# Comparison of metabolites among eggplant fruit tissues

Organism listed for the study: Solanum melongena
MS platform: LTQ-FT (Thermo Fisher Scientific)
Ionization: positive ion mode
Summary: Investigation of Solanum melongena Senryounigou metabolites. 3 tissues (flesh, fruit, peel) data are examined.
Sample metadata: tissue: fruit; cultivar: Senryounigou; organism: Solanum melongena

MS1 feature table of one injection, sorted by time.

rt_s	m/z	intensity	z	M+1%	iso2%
114	1118.895	4.1e2	-	-	-
114	811.353	4.1e2	-	-	-
114	1123.553	3.1e2	-	-	-
114	540.926	2.7e2	-	-	-
117	376.019	1.0e3	-	-	-
117	198.185	8.4e2	-	-	-
117	470.357	5.2e2	-	-	-
117	1119.603	4.1e2	-	-	-
117	376.057	3.4e2	-	-	-
117	810.293	2.9e2	-	-	-
120	1119.781	9.0e2	-	-	-
120	188.018	4.0e2	-	-	-
123	1139.613	4.2e2	-	-	-
129	236.184	1.0e3	-	-	-
129	1124.734	2.8e2	-	-	-
132	405.197	7.5e2	-	-	-
132	608.775	4.9e2	-	-	-
132	391.301	2.7e2	-	-	-
132	266.226	2.6e2	-	-	-
135	376.019	9.9e2	-	-	-
135	1147.670	3.9e2	-	-	-
135	436.350	3.4e2	-	-	-
135	198.187	2.3e2	-	-	-
139	1120.697	6.1e2	-	-	-
142	392.288	4.8e2	-	-	-
142	304.629	3.3e2	-	-	-
142	811.945	2.6e2	-	-	-
145	810.897	9.0e2	-	-	-
145	1101.861	3.2e2	-	-	-
148	469.354	1.4e3	-	-	-
148	550.829	3.6e2	-	-	-
148	1120.820	3.2e2	-	-	-
148	378.011	3.1e2	-	-	-
151	379.030	4.9e2	-	-	-
151	266.228	3.5e2	-	-	-
151	1119.862	3.4e2	-	-	-
151	377.027	2.5e2	-	-	-
154	376.019	9.1e2	-	-	-
154	608.273	6.2e2	-	-	-
154	607.267	5.0e2	-	-	-
154	810.307	3.4e2	-	-	-
157	1123.703	5.2e2	-	-	-
157	405.210	3.9e2	-	-	-
157	391.264	3.3e2	-	-	-
160	1146.663	3.6e2	-	-	-
160	266.234	3.1e2	-	-	-
160	379.049	2.4e2	-	-	-
160	1139.741	2.3e2	-	-	-
164	551.844	2.6e2	-	-	-
167	324.207	8.9e2	-	-	-
167	641.272	4.1e2	-	-	-
170	376.019	1.0e3	-	-	-
170	224.186	5.4e2	-	-	-
170	117.589	2.6e2	-	-	-
173	1103.754	4.6e2	-	-	-
173	1118.892	2.8e2	-	-	-
173	376.058	2.6e2	-	-	-
179	249.202	3.7e2	-	-	-
179	810.808	3.5e2	-	-	-
182	469.354	1.2e3	-	-	-
182	611.287	9.2e2	-	-	-
182	1119.776	9.0e2	-	-	-
182	552.355	6.9e2	-	-	-
182	266.224	3.5e2	-	-	-
185	551.361	7.0e2	-	-	-
185	377.044	6.4e2	-	-	-
185	1102.581	5.6e2	-	-	-
185	625.302	5.1e2	-	-	-
185	611.266	3.3e2	-	-	-
185	376.012	3.0e2	-	-	-
185	436.353	2.7e2	-	-	-
185	380.012	1.8e2	-	-	-
188	266.234	8.0e2	-	-	-
188	1124.707	6.6e2	-	-	-
188	608.272	5.7e2	-	-	-
188	610.212	3.7e2	-	-	-
188	1125.683	3.5e2	-	-	-
188	609.213	2.6e2	-	-	-
192	436.343	8.0e2	-	-	-
192	1494.512	5.4e2	-	-	-
192	392.287	5.0e2	-	-	-
192	308.001	5.0e2	-	-	-
192	1103.790	4.6e2	-	-	-
192	304.648	3.0e2	-	-	-
192	379.033	2.8e2	-	-	-
192	405.188	2.5e2	-	-	-
195	1147.807	4.2e2	-	-	-
198	378.016	1.2e3	-	-	-
198	198.185	6.5e2	-	-	-
198	610.269	3.3e2	-	-	-
201	324.207	9.5e2	-	-	-
201	249.206	8.9e2	-	-	-
201	753.066	3.6e2	-	-	-
201	1147.853	3.2e2	-	-	-
204	1120.822	4.5e2	-	-	-
204	391.269	3.4e2	-	-	-
207	235.176	1.0e3	-	-	-
207	188.017	4.7e2	-	-	-
207	392.287	3.9e2	-	-	-
207	405.207	3.2e2	-	-	-
207	551.339	2.4e2	-	-	-
210	1102.624	4.9e2	-	-	-
210	570.827	4.9e2	-	-	-
210	810.309	3.6e2	2	78	-
214	235.187	4.9e2	-	-	-
214	551.833	4.6e2	-	-	-
214	1119.557	3.9e2	-	-	-
214	305.136	3.6e2	-	-	-
214	376.013	3.0e2	-	-	-
214	1140.613	2.4e2	-	-	-
217	379.039	1.7e3	-	-	-
217	391.277	3.6e2	-	-	-
217	309.998	3.0e2	-	-	-
220	392.287	4.9e2	-	-	-
220	811.393	4.4e2	-	-	-
223	1103.615	3.6e2	-	-	-
223	1147.676	3.1e2	-	-	-
226	436.343	1.1e3	-	-	-
226	405.197	6.3e2	-	-	-
226	818.413	5.2e2	-	-	-
226	379.047	3.5e2	-	-	-
229	551.854	1.6e3	-	-	-
229	266.234	5.0e2	-	-	-
229	811.329	4.4e2	-	-	-
229	540.926	3.8e2	-	-	-
229	811.353	3.7e2	-	-	-
232	607.265	5.7e2	-	-	-
232	1361.762	4.4e2	-	-	-
232	1119.858	3.1e2	-	-	-
235	469.354	1.2e3	-	-	-
235	236.184	9.8e2	-	-	-
235	1123.703	5.4e2	-	-	-
235	1101.858	2.7e2	-	-	-
239	1119.777	7.4e2	-	-	-
239	224.186	3.9e2	-	-	-
239	304.648	3.6e2	-	-	-
242	249.206	1.1e3	-	-	-
245	405.454	5.2e2	-	-	-
248	198.185	6.2e2	-	-	-
248	1162.748	5.0e2	-	-	-
248	1103.754	4.2e2	-	-	-
248	1147.721	3.5e2	-	-	-
248	235.188	2.9e2	-	-	-
248	810.505	2.6e2	-	-	-
251	611.286	6.0e2	-	-	-
251	1147.853	3.5e2	-	-	-
251	625.302	2.9e2	-	-	-
254	1146.805	5.8e2	-	-	-
254	377.032	4.6e2	-	-	-
254	551.332	4.1e2	-	-	-
254	1101.505	3.8e2	-	-	-
254	376.059	3.1e2	-	-	-
258	469.354	1.3e3	-	-	-
258	391.295	5.0e2	-	-	-
258	380.018	2.0e2	-	-	-
261	551.374	4.9e2	2	52	-
261	235.169	2.8e2	-	-	-
264	1119.775	1.0e3	-	-	-
264	608.274	7.7e2	2	69	-
264	1121.733	4.9e2	-	-	-
264	570.828	4.6e2	-	-	-
264	550.829	4.2e2	-	-	-
264	551.341	4.0e2	-	-	-
264	309.998	3.9e2	-	-	-
264	810.290	2.5e2	-	-	-
267	1118.852	4.7e2	-	-	-
267	392.289	3.9e2	-	-	-
270	1101.745	1.3e3	-	-	-
270	1361.272	5.1e2	-	-	-
270	1101.823	4.1e2	-	-	-
270	391.265	3.4e2	-	-	-
273	376.019	1.0e3	-	-	-
273	266.227	4.9e2	-	-	-
273	1146.665	3.7e2	-	-	-
276	378.016	1.1e3	-	-	-
276	1120.784	4.1e2	-	-	-
287	810.394	1.5e3	-	-	-
289	267.013	2.6e3	-	-	-
289	378.046	1.5e3	-	-	-
291	266.011	1.2e3	-	-	-
293	197.039	2.4e3	-	-	-
293	562.315	2.1e3	2	86	-
297	265.006	3.1e3	-	-	-
297	265.020	2.6e3	-	-	-
297	562.851	2.2e3	-	-	-
297	562.349	1.8e3	-	-	-
297	192.057	1.3e3	-	-	-
306	391.285	1.6e3	-	-	-
309	1118.728	2.4e3	1	50	-
309	379.039	1.4e3	-	-	-
309	810.442	1.2e3	-	-	-
309	378.026	1.2e3	-	-	-
309	609.308	1.2e3	-	-	-
309	377.040	6.8e2	-	-	-
312	235.183	1.3e3	-	-	-
312	376.029	1.3e3	-	-	-
312	810.372	1.3e3	2	94	-
312	811.921	1.2e3	-	-	-
312	1101.783	1.1e3	1	54	-
312	609.268	1.0e3	-	-	-
